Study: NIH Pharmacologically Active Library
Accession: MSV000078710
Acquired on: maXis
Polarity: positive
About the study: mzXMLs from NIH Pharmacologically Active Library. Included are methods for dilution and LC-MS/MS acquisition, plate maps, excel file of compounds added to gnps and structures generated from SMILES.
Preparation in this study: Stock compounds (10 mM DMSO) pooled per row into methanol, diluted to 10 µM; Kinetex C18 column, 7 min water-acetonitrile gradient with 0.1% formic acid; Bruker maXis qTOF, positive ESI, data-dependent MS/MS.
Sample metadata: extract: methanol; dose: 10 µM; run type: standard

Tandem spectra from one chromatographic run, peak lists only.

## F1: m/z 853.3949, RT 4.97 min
| m/z | rel. int. |
|---|---|
| 427.200 | 100 |
| 155.049 | 98 |
| 428.203 | 33 |
| 156.051 | 10 |

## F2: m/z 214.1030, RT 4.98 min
| m/z | rel. int. |
|---|---|
| 174.054 | 100 |
| 212.070 | 48 |
| 115.053 | 42 |
| 128.060 | 40 |
| 171.065 | 36 |
| 142.068 | 36 |
| 170.059 | 36 |
| 132.046 | 31 |
| 127.055 | 29 |
| 103.054 | 29 |
| 118.065 | 27 |
| 117.057 | 27 |
| 199.065 | 26 |
| 144.075 | 26 |
| 173.077 | 26 |
| 143.074 | 25 |
| 146.064 | 24 |
| 158.093 | 24 |
| 184.074 | 23 |
| 172.079 | 18 |
| 155.058 | 17 |
| 145.065 | 16 |

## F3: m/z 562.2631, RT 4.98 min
| m/z | rel. int. |
|---|---|
| 449.174 | 100 |
| 483.525 | 48 |
| 288.921 | 45 |
| 395.475 | 39 |
| 148.006 | 39 |
| 355.951 | 38 |
| 183.034 | 36 |
| 329.134 | 35 |
| 414.277 | 35 |
| 162.985 | 34 |
| 245.124 | 33 |
| 426.840 | 33 |
| 136.076 | 31 |
| 428.862 | 31 |
| 232.174 | 30 |
| 386.834 | 30 |
| 489.210 | 30 |
| 253.934 | 30 |
| 398.826 | 29 |
| 529.176 | 29 |
| 199.083 | 28 |
| 225.057 | 27 |

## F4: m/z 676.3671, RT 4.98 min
| m/z | rel. int. |
|---|---|
| 250.174 | 100 |
| 449.175 | 67 |
| 484.305 | 35 |
| 156.139 | 32 |
| 247.166 | 32 |
| 518.094 | 32 |
| 223.037 | 30 |
| 339.818 | 30 |
| 348.424 | 30 |
| 291.845 | 27 |
| 155.052 | 26 |
| 661.100 | 26 |
| 82.093 | 26 |
| 251.126 | 26 |
| 251.175 | 26 |
| 355.940 | 26 |
| 464.854 | 25 |
| 532.790 | 25 |
| 450.103 | 24 |
| 473.468 | 23 |
| 249.157 | 21 |
| 386.893 | 21 |

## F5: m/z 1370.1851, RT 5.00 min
| m/z | rel. int. |
|---|---|
| 449.181 | 100 |
| 450.184 | 56 |
| 400.318 | 15 |
| 254.724 | 13 |
| 216.967 | 12 |
| 896.462 | 12 |
| 779.183 | 11 |
| 834.020 | 11 |
| 943.979 | 11 |
| 422.255 | 10 |
| 178.062 | 10 |
| 402.468 | 10 |
| 896.117 | 10 |
| 307.346 | 9 |
| 253.170 | 9 |
| 452.175 | 9 |
| 451.181 | 9 |
| 526.299 | 9 |
| 611.814 | 9 |
| 635.212 | 9 |
| 209.198 | 8 |
| 1236.823 | 8 |

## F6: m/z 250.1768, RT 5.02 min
| m/z | rel. int. |
|---|---|
| 248.232 | 100 |
| 190.164 | 45 |
| 120.076 | 37 |
| 164.146 | 35 |
| 162.125 | 34 |
| 106.065 | 32 |
| 134.121 | 32 |
| 163.134 | 32 |
| 241.114 | 31 |
| 107.066 | 30 |
| 151.072 | 29 |
| 192.177 | 28 |
| 203.100 | 27 |
| 115.000 | 27 |
| 166.064 | 27 |
| 204.173 | 27 |
| 154.995 | 26 |
| 177.141 | 26 |
| 80.083 | 25 |
| 119.080 | 25 |
| 162.970 | 25 |
| 121.923 | 24 |

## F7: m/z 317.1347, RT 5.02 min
| m/z | rel. int. |
|---|---|
| 260.059 | 100 |
| 185.970 | 60 |
| 105.068 | 55 |
| 174.095 | 51 |
| 102.092 | 43 |
| 218.130 | 42 |
| 194.901 | 40 |
| 217.020 | 38 |
| 154.087 | 37 |
| 202.105 | 37 |
| 262.211 | 37 |
| 137.984 | 35 |
| 149.053 | 34 |
| 202.153 | 34 |
| 218.033 | 34 |
| 272.121 | 34 |
| 147.096 | 32 |
| 137.074 | 31 |
| 309.836 | 25 |
| 228.049 | 24 |
| 276.098 | 23 |
| 107.044 | 22 |

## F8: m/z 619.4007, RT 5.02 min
| m/z | rel. int. |
|---|---|
| 619.402 | 100 |
| 368.928 | 64 |
| 194.107 | 59 |
| 288.119 | 56 |
| 360.789 | 55 |
| 429.010 | 55 |
| 504.337 | 54 |
| 617.375 | 52 |
| 363.171 | 51 |
| 366.002 | 46 |
| 269.092 | 44 |
| 396.829 | 44 |
| 561.985 | 44 |
| 315.099 | 41 |
| 493.555 | 41 |
| 497.854 | 41 |
| 219.221 | 40 |
| 607.003 | 40 |
| 282.947 | 39 |
| 308.908 | 39 |
| 616.638 | 38 |
| 617.295 | 38 |

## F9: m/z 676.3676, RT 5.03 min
| m/z | rel. int. |
|---|---|
| 263.105 | 100 |
| 164.981 | 98 |
| 171.059 | 87 |
| 500.068 | 87 |
| 381.956 | 83 |
| 389.041 | 83 |
| 217.096 | 81 |
| 324.066 | 77 |
| 270.976 | 75 |
| 255.080 | 73 |
| 304.044 | 73 |
| 407.989 | 73 |
| 445.356 | 73 |
| 615.260 | 69 |
| 509.037 | 67 |
| 156.986 | 63 |
| 655.670 | 63 |
| 554.133 | 56 |
| 645.239 | 56 |
| 451.206 | 54 |
| 404.995 | 52 |
| 551.124 | 52 |

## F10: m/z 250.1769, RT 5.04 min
| m/z | rel. int. |
|---|---|
| 248.238 | 100 |
| 126.999 | 44 |
| 186.932 | 42 |
| 207.033 | 42 |
| 107.040 | 40 |
| 216.902 | 38 |
| 113.958 | 36 |
| 190.154 | 36 |
| 181.100 | 34 |
| 237.049 | 33 |
| 247.940 | 33 |
| 117.071 | 32 |
| 176.141 | 30 |
| 230.001 | 30 |
| 119.080 | 28 |
| 106.062 | 27 |
| 165.009 | 27 |
| 178.921 | 27 |
| 133.079 | 27 |
| 181.907 | 27 |
| 205.010 | 27 |
| 242.935 | 26 |

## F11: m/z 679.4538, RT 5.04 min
| m/z | rel. int. |
|---|---|
| 679.459 | 100 |
| 527.917 | 47 |
| 309.223 | 39 |
| 554.831 | 39 |
| 331.018 | 33 |
| 409.844 | 33 |
| 586.731 | 33 |
| 251.134 | 32 |
| 545.815 | 32 |
| 585.994 | 30 |
| 187.964 | 29 |
| 432.132 | 29 |
| 516.876 | 29 |
| 677.411 | 27 |
| 313.881 | 26 |
| 86.984 | 24 |
| 243.950 | 22 |
| 564.938 | 20 |
| 549.387 | 19 |
| 677.448 | 19 |
| 360.158 | 17 |
| 368.099 | 16 |

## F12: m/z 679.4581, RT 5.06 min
| m/z | rel. int. |
|---|---|
| 679.454 | 100 |
| 423.852 | 10 |
| 621.392 | 8 |
| 614.544 | 7 |
| 209.201 | 7 |
| 465.988 | 6 |
| 492.089 | 6 |
| 303.371 | 6 |
| 545.294 | 6 |
| 559.054 | 6 |
| 669.957 | 6 |
| 331.163 | 6 |
| 236.889 | 5 |
| 251.181 | 5 |
| 489.307 | 5 |
| 672.732 | 5 |
| 421.303 | 5 |
| 512.938 | 5 |
| 250.173 | 5 |
| 257.106 | 5 |
| 315.075 | 5 |
| 380.200 | 5 |

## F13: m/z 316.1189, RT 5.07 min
| m/z | rel. int. |
|---|---|
| 230.053 | 100 |
| 262.058 | 81 |
| 114.951 | 63 |
| 109.097 | 57 |
| 200.882 | 57 |
| 149.054 | 54 |
| 154.064 | 52 |
| 260.058 | 52 |
| 96.093 | 51 |
| 275.084 | 49 |
| 158.927 | 48 |
| 133.063 | 47 |
| 123.115 | 43 |
| 227.152 | 43 |
| 254.159 | 41 |
| 119.082 | 40 |
| 117.067 | 39 |
| 173.046 | 39 |
| 216.121 | 39 |
| 124.875 | 36 |
| 246.997 | 36 |
| 316.119 | 36 |

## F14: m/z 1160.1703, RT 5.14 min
| m/z | rel. int. |
|---|---|
| 239.159 | 100 |
| 943.980 | 47 |
| 240.159 | 33 |
| 889.681 | 26 |
| 177.120 | 23 |
| 298.138 | 21 |
| 237.097 | 21 |
| 921.032 | 21 |
| 82.011 | 20 |
| 241.167 | 18 |
| 987.113 | 18 |
| 208.781 | 16 |
| 235.162 | 16 |
| 946.026 | 16 |
| 534.804 | 15 |
| 925.483 | 15 |
| 973.310 | 15 |
| 889.954 | 15 |
| 871.436 | 14 |
| 549.303 | 14 |
| 635.809 | 14 |
| 717.872 | 14 |

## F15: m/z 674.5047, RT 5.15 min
| m/z | rel. int. |
|---|---|
| 372.884 | 100 |
| 293.019 | 92 |
| 471.002 | 75 |
| 526.788 | 73 |
| 493.768 | 68 |
| 312.916 | 63 |
| 319.179 | 62 |
| 395.039 | 62 |
| 411.777 | 60 |
| 585.281 | 60 |
| 303.114 | 58 |
| 117.090 | 57 |
| 453.776 | 57 |
| 479.777 | 55 |
| 361.950 | 53 |
| 413.904 | 53 |
| 621.447 | 53 |
| 491.974 | 52 |
| 517.768 | 52 |
| 597.250 | 52 |
| 399.236 | 50 |
| 450.741 | 50 |

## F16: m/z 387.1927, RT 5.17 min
| m/z | rel. int. |
|---|---|
| 175.015 | 100 |
| 331.125 | 31 |
| 259.941 | 26 |
| 144.030 | 24 |
| 364.895 | 23 |
| 159.060 | 23 |
| 208.856 | 23 |
| 260.847 | 22 |
| 168.076 | 22 |
| 204.100 | 21 |
| 348.974 | 21 |
| 141.062 | 20 |
| 382.859 | 20 |
| 124.990 | 20 |
| 227.044 | 19 |
| 215.171 | 18 |
| 265.853 | 17 |
| 102.953 | 16 |
| 282.803 | 16 |
| 193.000 | 15 |
| 133.061 | 15 |
| 384.255 | 15 |

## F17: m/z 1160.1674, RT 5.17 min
| m/z | rel. int. |
|---|---|
| 239.157 | 100 |
| 240.179 | 62 |
| 943.986 | 47 |
| 986.970 | 39 |
| 379.184 | 38 |
| 840.268 | 37 |
| 245.090 | 37 |
| 379.226 | 36 |
| 946.027 | 36 |
| 507.018 | 35 |
| 237.111 | 31 |
| 175.039 | 30 |
| 537.768 | 30 |
| 922.235 | 29 |
| 1029.987 | 29 |
| 235.089 | 27 |
| 158.965 | 26 |
| 241.070 | 26 |
| 278.219 | 26 |
| 595.942 | 26 |
| 1098.891 | 24 |
| 244.940 | 23 |

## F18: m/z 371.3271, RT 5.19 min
| m/z | rel. int. |
|---|---|
| 268.257 | 100 |
| 257.905 | 34 |
| 136.932 | 34 |
| 285.131 | 32 |
| 155.057 | 31 |
| 177.049 | 31 |
| 369.258 | 29 |
| 253.069 | 28 |
| 196.110 | 27 |
| 212.134 | 26 |
| 267.128 | 26 |
| 184.110 | 26 |
| 247.088 | 26 |
| 212.018 | 24 |
| 133.026 | 24 |
| 154.089 | 24 |
| 281.055 | 24 |
| 101.884 | 23 |
| 95.082 | 22 |
| 144.190 | 22 |
| 252.974 | 21 |
| 259.893 | 20 |

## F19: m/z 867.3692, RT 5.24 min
| m/z | rel. int. |
|---|---|
| 453.165 | 100 |
| 454.169 | 40 |
| 455.166 | 15 |
| 438.214 | 8 |
| 437.196 | 8 |
| 650.031 | 6 |
| 232.948 | 5 |
| 338.934 | 5 |
| 185.037 | 5 |
| 669.278 | 5 |
| 422.808 | 4 |
| 336.721 | 4 |
| 421.797 | 4 |
| 450.741 | 4 |
| 354.061 | 4 |
| 473.134 | 4 |
| 387.077 | 4 |

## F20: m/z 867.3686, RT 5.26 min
| m/z | rel. int. |
|---|---|
| 453.166 | 100 |
| 454.167 | 20 |
| 455.163 | 18 |
| 438.187 | 9 |
| 437.187 | 6 |

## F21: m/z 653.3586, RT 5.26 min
| m/z | rel. int. |
|---|---|
| 437.192 | 100 |
| 438.195 | 53 |
| 119.085 | 13 |
| 333.162 | 9 |
| 347.029 | 8 |
| 521.218 | 8 |
| 243.122 | 8 |
| 242.086 | 8 |
| 439.193 | 8 |
| 651.418 | 8 |
| 365.150 | 7 |
| 193.986 | 7 |
| 568.422 | 7 |
| 359.154 | 7 |
| 470.234 | 7 |
| 208.951 | 7 |
| 403.087 | 6 |
| 406.877 | 6 |
| 334.009 | 6 |
| 364.014 | 6 |
| 224.932 | 6 |
| 436.792 | 6 |

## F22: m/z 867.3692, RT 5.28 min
| m/z | rel. int. |
|---|---|
| 453.160 | 100 |
| 454.166 | 41 |
| 452.857 | 20 |
| 410.019 | 19 |
| 770.066 | 18 |
| 426.858 | 17 |
| 437.196 | 17 |
| 231.099 | 16 |
| 272.867 | 15 |
| 649.794 | 15 |
| 181.787 | 15 |
| 319.902 | 15 |
| 727.624 | 15 |
| 241.121 | 14 |
| 344.882 | 14 |
| 456.169 | 14 |
| 604.795 | 14 |
| 454.799 | 14 |
| 369.844 | 13 |
| 527.977 | 13 |
| 280.899 | 12 |
| 453.917 | 12 |

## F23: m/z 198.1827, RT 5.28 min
| m/z | rel. int. |
|---|---|
| 138.951 | 100 |
| 138.955 | 79 |
| 154.052 | 63 |
| 172.123 | 49 |
| 140.951 | 46 |
| 106.987 | 39 |
| 168.076 | 38 |
| 156.974 | 37 |
| 157.810 | 37 |
| 139.140 | 23 |
| 121.035 | 9 |

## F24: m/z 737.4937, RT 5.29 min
| m/z | rel. int. |
|---|---|
| 737.496 | 100 |
| 437.195 | 65 |
| 414.967 | 18 |
| 200.950 | 17 |
| 415.076 | 17 |
| 653.070 | 16 |
| 673.115 | 16 |
| 298.916 | 15 |
| 277.961 | 15 |
| 580.117 | 15 |
| 382.054 | 14 |
| 434.939 | 14 |
| 732.582 | 14 |
| 260.012 | 14 |
| 362.266 | 14 |
| 383.355 | 14 |
| 434.819 | 14 |
| 207.825 | 14 |
| 425.210 | 14 |
| 396.858 | 13 |
| 259.060 | 13 |
| 588.634 | 13 |

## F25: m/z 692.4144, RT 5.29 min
| m/z | rel. int. |
|---|---|
| 437.195 | 100 |
| 438.201 | 51 |
| 103.093 | 45 |
| 435.878 | 45 |
| 283.138 | 42 |
| 453.175 | 42 |
| 256.966 | 38 |
| 554.518 | 38 |
| 238.123 | 37 |
| 575.467 | 36 |
| 303.191 | 35 |
| 395.214 | 35 |
| 536.145 | 35 |
| 341.920 | 34 |
| 382.844 | 34 |
| 387.046 | 34 |
| 288.915 | 32 |
| 573.430 | 32 |
| 294.968 | 32 |
| 133.974 | 30 |
| 243.050 | 29 |
| 649.712 | 28 |

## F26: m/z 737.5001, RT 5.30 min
| m/z | rel. int. |
|---|---|
| 737.503 | 100 |
| 394.656 | 11 |
| 569.827 | 11 |
| 254.045 | 10 |
| 332.995 | 10 |
| 735.812 | 9 |
| 355.133 | 8 |
| 559.728 | 8 |
| 660.108 | 8 |
| 165.088 | 7 |
| 488.792 | 7 |
| 437.196 | 7 |
| 730.326 | 7 |
| 337.097 | 7 |
| 735.764 | 6 |
| 484.235 | 6 |
| 496.963 | 6 |
| 403.923 | 6 |
| 410.321 | 6 |
| 221.909 | 6 |
| 416.793 | 6 |
| 438.850 | 6 |

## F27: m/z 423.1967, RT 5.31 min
| m/z | rel. int. |
|---|---|
| 423.195 | 100 |
| 163.016 | 22 |
| 209.040 | 22 |
| 149.022 | 18 |
| 327.245 | 18 |
| 130.996 | 18 |
| 285.955 | 18 |
| 342.211 | 17 |
| 314.860 | 17 |
| 155.042 | 16 |
| 403.763 | 14 |
| 334.198 | 13 |
| 160.079 | 12 |
| 203.106 | 11 |
| 195.130 | 11 |
| 258.311 | 8 |
| 407.182 | 5 |
| 359.264 | 3 |

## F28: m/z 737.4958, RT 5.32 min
| m/z | rel. int. |
|---|---|
| 737.497 | 100 |
| 438.201 | 7 |
| 732.867 | 7 |
| 187.008 | 7 |
| 463.024 | 7 |
| 681.855 | 6 |
| 258.906 | 6 |
| 295.118 | 6 |
| 412.731 | 6 |
| 428.833 | 6 |
| 498.086 | 6 |
| 345.855 | 6 |
| 690.196 | 6 |
| 724.973 | 6 |
| 522.967 | 6 |
| 326.194 | 5 |
| 307.085 | 5 |
| 379.824 | 5 |
| 274.167 | 5 |
| 537.990 | 5 |
| 331.196 | 5 |
| 432.274 | 5 |

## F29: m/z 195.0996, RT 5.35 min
| m/z | rel. int. |
|---|---|
| 121.028 | 100 |
| 95.047 | 37 |
| 160.966 | 34 |
| 135.995 | 34 |
| 174.092 | 34 |
| 122.974 | 32 |
| 96.049 | 30 |
| 143.012 | 30 |
| 149.056 | 30 |
| 87.987 | 29 |
| 122.030 | 29 |
| 139.041 | 27 |
| 151.058 | 27 |
| 165.065 | 27 |
| 184.989 | 26 |
| 125.044 | 25 |
| 193.174 | 25 |
| 125.077 | 25 |
| 119.089 | 22 |
| 150.059 | 22 |
| 174.973 | 17 |
| 150.108 | 11 |

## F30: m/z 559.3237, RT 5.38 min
| m/z | rel. int. |
|---|---|
| 291.159 | 100 |
| 289.182 | 51 |
| 292.161 | 40 |
| 293.183 | 29 |
| 290.059 | 28 |
| 515.032 | 28 |
| 356.319 | 26 |
| 154.124 | 25 |
| 293.160 | 25 |
| 206.893 | 24 |
| 272.903 | 24 |
| 435.932 | 24 |
| 364.983 | 23 |
| 336.250 | 22 |
| 430.120 | 22 |
| 305.173 | 21 |
| 290.214 | 18 |
| 172.107 | 18 |
| 208.100 | 18 |
| 287.985 | 18 |
| 361.777 | 18 |
| 382.926 | 17 |

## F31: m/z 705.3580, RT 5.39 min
| m/z | rel. int. |
|---|---|
| 437.191 | 100 |
| 291.157 | 40 |
| 438.195 | 29 |
| 385.876 | 21 |
| 260.747 | 20 |
| 395.986 | 20 |
| 215.142 | 20 |
| 424.943 | 19 |
| 453.488 | 18 |
| 274.956 | 17 |
| 523.951 | 17 |
| 200.874 | 16 |
| 436.222 | 16 |
| 310.032 | 16 |
| 62.969 | 15 |
| 421.830 | 15 |
| 352.793 | 15 |
| 436.738 | 15 |
| 266.139 | 14 |
| 383.877 | 13 |
| 400.000 | 13 |
| 439.195 | 13 |

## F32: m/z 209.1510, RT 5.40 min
| m/z | rel. int. |
|---|---|
| 179.105 | 100 |
| 194.128 | 66 |
| 193.115 | 61 |
| 209.152 | 58 |
| 140.078 | 46 |
| 64.032 | 43 |
| 70.970 | 38 |
| 136.120 | 38 |
| 146.070 | 38 |
| 117.069 | 37 |
| 123.113 | 33 |
| 106.943 | 32 |
| 139.109 | 32 |
| 133.099 | 30 |
| 98.096 | 30 |
| 107.081 | 30 |
| 156.015 | 30 |
| 176.115 | 29 |
| 82.944 | 28 |
| 175.986 | 27 |
| 164.085 | 27 |
| 191.144 | 27 |

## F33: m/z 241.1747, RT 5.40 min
| m/z | rel. int. |
|---|---|
| 172.108 | 100 |
| 156.078 | 91 |
| 171.111 | 77 |
| 211.140 | 46 |
| 170.100 | 45 |
| 203.089 | 45 |
| 123.082 | 43 |
| 140.920 | 43 |
| 133.058 | 42 |
| 185.113 | 42 |
| 187.092 | 42 |
| 180.070 | 41 |
| 119.050 | 39 |
| 197.109 | 38 |
| 199.117 | 37 |
| 131.066 | 36 |
| 194.085 | 35 |
| 209.066 | 33 |
| 109.097 | 31 |
| 212.099 | 29 |
| 179.041 | 28 |
| 183.201 | 25 |

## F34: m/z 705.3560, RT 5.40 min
| m/z | rel. int. |
|---|---|
| 437.190 | 100 |
| 293.166 | 30 |
| 438.200 | 27 |
| 346.847 | 23 |
| 512.970 | 18 |
| 159.907 | 18 |
| 415.810 | 16 |
| 439.194 | 16 |
| 277.934 | 15 |
| 388.833 | 15 |
| 226.954 | 14 |
| 434.964 | 14 |
| 418.819 | 14 |
| 218.912 | 13 |
| 291.155 | 13 |
| 292.175 | 13 |
| 303.132 | 13 |
| 620.728 | 13 |
| 133.985 | 13 |
| 392.224 | 13 |
| 156.017 | 13 |
| 567.245 | 12 |

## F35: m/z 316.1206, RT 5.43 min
| m/z | rel. int. |
|---|---|
| 188.888 | 100 |
| 154.062 | 94 |
| 187.103 | 82 |
| 218.194 | 77 |
| 286.170 | 75 |
| 267.010 | 72 |
| 258.154 | 71 |
| 105.044 | 69 |
| 314.249 | 69 |
| 187.125 | 68 |
| 133.072 | 66 |
| 302.851 | 66 |
| 157.048 | 62 |
| 103.048 | 60 |
| 109.101 | 60 |
| 224.135 | 60 |
| 227.041 | 60 |
| 316.121 | 60 |
| 123.079 | 55 |
| 226.037 | 55 |
| 262.051 | 55 |
| 198.127 | 54 |

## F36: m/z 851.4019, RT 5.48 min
| m/z | rel. int. |
|---|---|
| 437.189 | 100 |
| 438.195 | 62 |
| 580.915 | 41 |
| 807.999 | 38 |
| 249.107 | 35 |
| 523.814 | 34 |
| 743.846 | 34 |
| 692.770 | 32 |
| 237.021 | 30 |
| 441.313 | 30 |
| 191.796 | 30 |
| 728.154 | 28 |
| 294.216 | 28 |
| 220.928 | 27 |
| 607.578 | 27 |
| 604.202 | 26 |
| 440.652 | 26 |
| 521.212 | 25 |
| 529.629 | 25 |
| 512.776 | 23 |
| 779.845 | 23 |
| 788.987 | 23 |

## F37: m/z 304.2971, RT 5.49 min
| m/z | rel. int. |
|---|---|
| 212.235 | 100 |
| 91.049 | 83 |
| 91.055 | 76 |
| 213.248 | 54 |
| 251.917 | 48 |
| 212.153 | 47 |
| 285.954 | 47 |
| 264.923 | 44 |
| 142.080 | 42 |
| 228.904 | 42 |
| 201.079 | 40 |
| 224.147 | 40 |
| 213.230 | 37 |
| 212.269 | 36 |
| 214.246 | 35 |
| 140.042 | 34 |
| 247.129 | 33 |
| 286.887 | 31 |
| 280.021 | 30 |
| 196.104 | 29 |
| 258.928 | 29 |
| 128.057 | 28 |

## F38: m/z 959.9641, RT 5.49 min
| m/z | rel. int. |
|---|---|
| 437.189 | 100 |
| 438.204 | 45 |
| 220.109 | 39 |
| 734.678 | 37 |
| 250.179 | 34 |
| 612.222 | 33 |
| 557.065 | 32 |
| 375.140 | 30 |
| 645.132 | 30 |
| 699.202 | 28 |
| 775.193 | 28 |
| 784.614 | 28 |
| 461.123 | 27 |
| 602.661 | 27 |
| 652.067 | 27 |
| 51.935 | 26 |
| 237.131 | 26 |
| 361.050 | 26 |
| 825.831 | 26 |
| 551.905 | 25 |
| 578.099 | 25 |
| 585.835 | 25 |

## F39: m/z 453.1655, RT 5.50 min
| m/z | rel. int. |
|---|---|
| 350.869 | 100 |
| 225.209 | 93 |
| 164.947 | 90 |
| 192.853 | 90 |
| 238.891 | 88 |
| 197.097 | 85 |
| 164.917 | 83 |
| 442.915 | 83 |
| 283.858 | 77 |
| 149.056 | 67 |
| 389.304 | 67 |
| 407.189 | 65 |
| 283.258 | 63 |
| 128.003 | 62 |
| 382.847 | 62 |
| 179.088 | 60 |
| 201.048 | 57 |
| 283.985 | 55 |
| 133.065 | 53 |
| 252.897 | 53 |
| 315.099 | 53 |
| 292.896 | 52 |

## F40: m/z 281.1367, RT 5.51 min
| m/z | rel. int. |
|---|---|
| 133.066 | 100 |
| 105.071 | 73 |
| 134.070 | 30 |
| 104.057 | 30 |
| 202.054 | 28 |
| 135.937 | 26 |
| 199.983 | 26 |
| 119.089 | 25 |
| 75.950 | 25 |
| 168.087 | 24 |
| 213.129 | 24 |
| 184.107 | 23 |
| 186.100 | 23 |
| 221.123 | 23 |
| 207.076 | 22 |
| 233.021 | 22 |
| 269.919 | 22 |
| 109.107 | 21 |
| 238.916 | 21 |
| 121.026 | 19 |
| 149.022 | 18 |
| 66.032 | 17 |

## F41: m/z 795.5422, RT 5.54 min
| m/z | rel. int. |
|---|---|
| 795.549 | 100 |
| 582.963 | 29 |
| 321.131 | 26 |
| 518.153 | 24 |
| 655.564 | 24 |
| 649.803 | 23 |
| 321.206 | 23 |
| 381.144 | 21 |
| 714.241 | 21 |
| 323.159 | 20 |
| 471.085 | 19 |
| 329.214 | 19 |
| 375.083 | 18 |
| 688.998 | 18 |
| 663.769 | 17 |
| 287.164 | 17 |
| 405.152 | 17 |
| 329.246 | 16 |
| 363.790 | 16 |
| 751.263 | 16 |
| 426.520 | 16 |
| 490.897 | 16 |

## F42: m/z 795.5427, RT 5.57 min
| m/z | rel. int. |
|---|---|
| 795.544 | 100 |
| 734.603 | 59 |
| 337.211 | 47 |
| 515.484 | 43 |
| 253.072 | 42 |
| 416.972 | 42 |
| 187.074 | 39 |
| 354.091 | 35 |
| 385.118 | 35 |
| 474.396 | 35 |
| 361.236 | 32 |
| 623.747 | 32 |
| 563.010 | 32 |
| 656.309 | 32 |
| 282.308 | 31 |
| 322.874 | 31 |
| 336.911 | 31 |
| 376.800 | 31 |
| 319.759 | 30 |
| 475.788 | 30 |
| 648.317 | 29 |
| 428.850 | 28 |

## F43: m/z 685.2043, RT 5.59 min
| m/z | rel. int. |
|---|---|
| 354.095 | 100 |
| 356.092 | 33 |
| 355.104 | 25 |
| 357.095 | 22 |
| 353.148 | 14 |
| 288.833 | 12 |
| 298.032 | 12 |
| 352.912 | 12 |
| 392.074 | 12 |
| 219.936 | 11 |
| 355.936 | 11 |
| 354.203 | 10 |
| 374.112 | 10 |
| 85.865 | 10 |
| 646.069 | 10 |
| 76.063 | 9 |
| 297.026 | 9 |
| 476.930 | 9 |
| 544.965 | 9 |
| 373.096 | 9 |
| 349.250 | 9 |
| 411.842 | 9 |

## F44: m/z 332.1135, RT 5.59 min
| m/z | rel. int. |
|---|---|
| 154.015 | 100 |
| 123.043 | 50 |
| 212.064 | 49 |
| 156.007 | 44 |
| 231.044 | 40 |
| 276.050 | 39 |
| 170.062 | 34 |
| 167.075 | 30 |
| 233.021 | 24 |
| 99.001 | 23 |
| 213.076 | 23 |
| 233.042 | 22 |
| 133.058 | 21 |
| 138.005 | 21 |
| 261.124 | 21 |
| 97.068 | 20 |
| 155.017 | 20 |
| 77.082 | 19 |
| 214.039 | 19 |
| 252.104 | 19 |
| 157.043 | 18 |
| 218.036 | 18 |

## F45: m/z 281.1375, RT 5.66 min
| m/z | rel. int. |
|---|---|
| 105.065 | 100 |
| 133.067 | 97 |
| 82.899 | 60 |
| 135.082 | 54 |
| 121.030 | 53 |
| 144.973 | 52 |
| 137.076 | 51 |
| 48.997 | 49 |
| 149.021 | 49 |
| 115.866 | 47 |
| 227.095 | 47 |
| 220.098 | 40 |
| 241.031 | 38 |
| 136.937 | 29 |
| 240.271 | 23 |
| 133.169 | 20 |
| 219.180 | 9 |

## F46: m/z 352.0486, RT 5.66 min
| m/z | rel. int. |
|---|---|
| 324.018 | 100 |
| 326.012 | 67 |
| 288.042 | 63 |
| 278.010 | 50 |
| 172.954 | 37 |
| 202.013 | 34 |
| 243.039 | 34 |
| 280.007 | 33 |
| 223.971 | 32 |
| 266.003 | 31 |
| 282.027 | 31 |
| 327.026 | 30 |
| 215.046 | 29 |
| 138.994 | 29 |
| 308.001 | 27 |
| 180.077 | 26 |
| 242.030 | 26 |
| 170.934 | 24 |
| 107.077 | 23 |
| 218.047 | 23 |
| 246.044 | 23 |
| 152.074 | 22 |

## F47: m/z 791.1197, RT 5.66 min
| m/z | rel. int. |
|---|---|
| 406.057 | 100 |
| 408.054 | 71 |
| 407.060 | 29 |
| 409.057 | 19 |
| 410.054 | 13 |

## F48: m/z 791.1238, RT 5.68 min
| m/z | rel. int. |
|---|---|
| 406.058 | 100 |
| 408.055 | 71 |
| 407.060 | 22 |
| 409.057 | 11 |
| 410.052 | 11 |
| 238.105 | 4 |

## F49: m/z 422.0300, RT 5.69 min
| m/z | rel. int. |
|---|---|
| 238.106 | 100 |
| 210.077 | 60 |
| 324.029 | 38 |
| 321.035 | 36 |
| 338.030 | 30 |
| 375.986 | 29 |
| 354.042 | 28 |
| 302.050 | 28 |
| 290.044 | 25 |
| 325.027 | 24 |
| 306.000 | 23 |
| 152.072 | 23 |
| 352.046 | 23 |
| 222.963 | 22 |
| 166.074 | 22 |
| 306.949 | 22 |
| 228.101 | 21 |
| 326.012 | 21 |
| 162.031 | 21 |
| 187.033 | 21 |
| 304.037 | 21 |
| 353.073 | 20 |

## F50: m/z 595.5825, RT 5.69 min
| m/z | rel. int. |
|---|---|
| 238.106 | 100 |
| 239.110 | 43 |
| 210.075 | 34 |
| 338.033 | 31 |
| 478.011 | 26 |
| 377.986 | 25 |
| 352.051 | 22 |
| 280.009 | 21 |
| 324.018 | 21 |
| 339.042 | 21 |
| 355.049 | 20 |
| 306.003 | 19 |
| 341.033 | 19 |
| 356.050 | 19 |
| 340.033 | 17 |
| 288.043 | 17 |
| 474.026 | 16 |
| 423.017 | 16 |
| 308.001 | 14 |
| 290.042 | 13 |
| 354.050 | 13 |
| 442.033 | 13 |

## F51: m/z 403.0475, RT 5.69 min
| m/z | rel. int. |
|---|---|
| 302.054 | 100 |
| 326.017 | 88 |
| 280.004 | 84 |
| 238.102 | 72 |
| 324.017 | 72 |
| 338.035 | 66 |
| 278.015 | 65 |
| 306.004 | 55 |
| 340.025 | 53 |
| 210.076 | 51 |
| 296.292 | 51 |
| 354.049 | 45 |
| 303.053 | 44 |
| 243.044 | 43 |
| 268.107 | 41 |
| 288.042 | 39 |
| 176.922 | 37 |
| 242.044 | 37 |
| 290.038 | 37 |
| 316.072 | 36 |
| 239.117 | 34 |
| 315.807 | 34 |

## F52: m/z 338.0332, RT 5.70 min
| m/z | rel. int. |
|---|---|
| 243.046 | 100 |
| 302.060 | 81 |
| 242.036 | 56 |
| 270.035 | 46 |
| 245.036 | 42 |
| 303.059 | 34 |
| 278.010 | 33 |
| 280.009 | 33 |
| 306.005 | 33 |
| 230.031 | 32 |
| 169.848 | 30 |
| 215.057 | 29 |
| 234.010 | 29 |
| 181.065 | 28 |
| 112.973 | 28 |
| 209.083 | 28 |
| 240.006 | 27 |
| 152.065 | 27 |
| 179.067 | 27 |
| 186.954 | 27 |
| 268.091 | 27 |
| 289.026 | 27 |

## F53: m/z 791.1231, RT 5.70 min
| m/z | rel. int. |
|---|---|
| 406.055 | 100 |
| 408.056 | 83 |
| 407.059 | 32 |
| 409.058 | 15 |
| 410.053 | 13 |
| 413.260 | 5 |
| 407.183 | 5 |
| 238.108 | 5 |
| 407.773 | 4 |
| 303.066 | 4 |

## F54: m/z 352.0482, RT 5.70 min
| m/z | rel. int. |
|---|---|
| 288.039 | 100 |
| 324.016 | 97 |
| 280.002 | 55 |
| 289.053 | 49 |
| 308.005 | 48 |
| 172.956 | 45 |
| 210.080 | 44 |
| 66.030 | 40 |
| 151.065 | 40 |
| 179.070 | 37 |
| 288.079 | 37 |
| 147.933 | 35 |
| 200.037 | 35 |
| 326.029 | 35 |
| 100.995 | 35 |
| 282.017 | 34 |
| 281.005 | 33 |
| 279.047 | 33 |
| 192.039 | 32 |
| 202.015 | 32 |
| 241.007 | 32 |
| 267.010 | 32 |

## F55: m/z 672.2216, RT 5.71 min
| m/z | rel. int. |
|---|---|
| 289.153 | 100 |
| 233.091 | 57 |
| 406.058 | 54 |
| 408.050 | 52 |
| 407.044 | 42 |
| 133.068 | 35 |
| 234.089 | 34 |
| 409.056 | 29 |
| 184.099 | 21 |
| 236.896 | 20 |
| 387.457 | 19 |
| 290.158 | 19 |
| 410.063 | 19 |
| 177.027 | 18 |
| 139.147 | 17 |
| 177.062 | 17 |
| 292.158 | 17 |
| 138.893 | 16 |
| 321.181 | 16 |
| 264.159 | 16 |
| 102.056 | 15 |
| 210.075 | 15 |

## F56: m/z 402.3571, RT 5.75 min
| m/z | rel. int. |
|---|---|
| 283.260 | 100 |
| 283.158 | 29 |
| 304.190 | 23 |
| 297.252 | 23 |
| 201.176 | 22 |
| 161.055 | 21 |
| 310.176 | 20 |
| 342.119 | 20 |
| 136.118 | 18 |
| 163.148 | 18 |
| 387.284 | 18 |
| 95.087 | 17 |
| 186.089 | 17 |
| 201.091 | 17 |
| 284.268 | 17 |
| 296.292 | 17 |
| 263.160 | 17 |
| 179.067 | 17 |
| 143.081 | 16 |
| 291.162 | 16 |
| 256.965 | 15 |
| 289.144 | 15 |

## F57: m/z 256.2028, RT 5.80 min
| m/z | rel. int. |
|---|---|
| 256.205 | 100 |
| 171.103 | 89 |
| 156.075 | 28 |
| 172.109 | 19 |
| 184.111 | 18 |
| 48.055 | 12 |
| 186.126 | 12 |
| 157.084 | 11 |
| 209.809 | 11 |
| 213.146 | 11 |
| 155.069 | 11 |
| 170.097 | 10 |
| 184.126 | 10 |
| 212.136 | 10 |
| 133.051 | 9 |
| 137.023 | 9 |
| 183.106 | 9 |
| 169.923 | 9 |
| 254.184 | 9 |
| 159.100 | 9 |
| 190.074 | 9 |
| 198.116 | 8 |

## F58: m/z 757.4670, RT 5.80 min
| m/z | rel. int. |
|---|---|
| 757.462 | 100 |
| 287.127 | 17 |
| 350.184 | 17 |
| 407.872 | 15 |
| 332.210 | 14 |
| 492.221 | 14 |
| 331.203 | 13 |
| 332.167 | 13 |
| 710.951 | 13 |
| 654.743 | 13 |
| 271.160 | 12 |
| 443.493 | 12 |
| 502.711 | 12 |
| 521.779 | 12 |
| 755.946 | 12 |
| 233.091 | 12 |
| 278.947 | 12 |
| 315.170 | 12 |
| 424.307 | 12 |
| 614.737 | 11 |
| 734.958 | 11 |
| 441.814 | 11 |

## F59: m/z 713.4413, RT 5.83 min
| m/z | rel. int. |
|---|---|
| 713.445 | 100 |
| 360.853 | 29 |
| 274.141 | 27 |
| 331.924 | 25 |
| 474.391 | 21 |
| 237.092 | 20 |
| 590.286 | 20 |
| 133.072 | 19 |
| 431.868 | 19 |
| 598.676 | 19 |
| 247.110 | 18 |
| 357.771 | 18 |
| 338.949 | 17 |
| 228.137 | 17 |
| 288.904 | 17 |
| 407.149 | 17 |
| 408.186 | 16 |
| 519.096 | 16 |
| 642.401 | 16 |
| 557.587 | 16 |
| 643.365 | 16 |
| 674.742 | 16 |

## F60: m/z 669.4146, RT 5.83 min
| m/z | rel. int. |
|---|---|
| 669.414 | 100 |
| 243.118 | 12 |
| 347.166 | 12 |
| 597.315 | 10 |
| 215.063 | 10 |
| 336.199 | 9 |
| 199.086 | 9 |
| 440.222 | 9 |
| 474.144 | 9 |
| 295.943 | 8 |
| 368.348 | 8 |
| 309.132 | 8 |
| 373.350 | 8 |
| 291.087 | 8 |
| 408.180 | 8 |
| 407.192 | 8 |
| 417.024 | 8 |
| 434.847 | 8 |
| 435.225 | 7 |
| 494.857 | 7 |
| 229.115 | 7 |
| 278.179 | 7 |

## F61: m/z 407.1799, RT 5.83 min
| m/z | rel. int. |
|---|---|
| 407.178 | 100 |
| 289.226 | 36 |
| 292.907 | 31 |
| 323.167 | 31 |
| 225.123 | 30 |
| 279.220 | 28 |
| 345.200 | 28 |
| 219.030 | 28 |
| 276.049 | 28 |
| 211.218 | 26 |
| 223.111 | 25 |
| 227.068 | 25 |
| 113.965 | 24 |
| 204.159 | 24 |
| 302.865 | 24 |
| 341.313 | 24 |
| 342.229 | 23 |
| 208.913 | 22 |
| 253.164 | 22 |
| 267.827 | 22 |
| 313.209 | 22 |
| 216.062 | 20 |

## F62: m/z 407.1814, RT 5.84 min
| m/z | rel. int. |
|---|---|
| 407.176 | 100 |
| 370.188 | 35 |
| 133.068 | 33 |
| 145.049 | 30 |
| 280.128 | 30 |
| 119.082 | 27 |
| 265.117 | 26 |
| 272.841 | 26 |
| 134.061 | 26 |
| 331.203 | 26 |
| 375.187 | 26 |
| 133.974 | 25 |
| 156.084 | 25 |
| 335.363 | 25 |
| 341.230 | 25 |
| 163.079 | 24 |
| 173.114 | 23 |
| 204.097 | 23 |
| 277.217 | 23 |
| 361.284 | 23 |
| 217.114 | 23 |
| 273.104 | 23 |

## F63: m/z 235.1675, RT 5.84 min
| m/z | rel. int. |
|---|---|
| 179.104 | 100 |
| 235.165 | 69 |
| 163.074 | 53 |
| 83.893 | 39 |
| 103.054 | 35 |
| 133.061 | 33 |
| 124.060 | 32 |
| 82.093 | 31 |
| 123.043 | 31 |
| 115.055 | 29 |
| 135.110 | 29 |
| 107.049 | 29 |
| 177.086 | 28 |
| 137.062 | 28 |
| 119.048 | 27 |
| 220.157 | 26 |
| 140.918 | 25 |
| 102.965 | 24 |
| 179.179 | 22 |
| 180.105 | 21 |
| 181.092 | 21 |
| 105.068 | 21 |
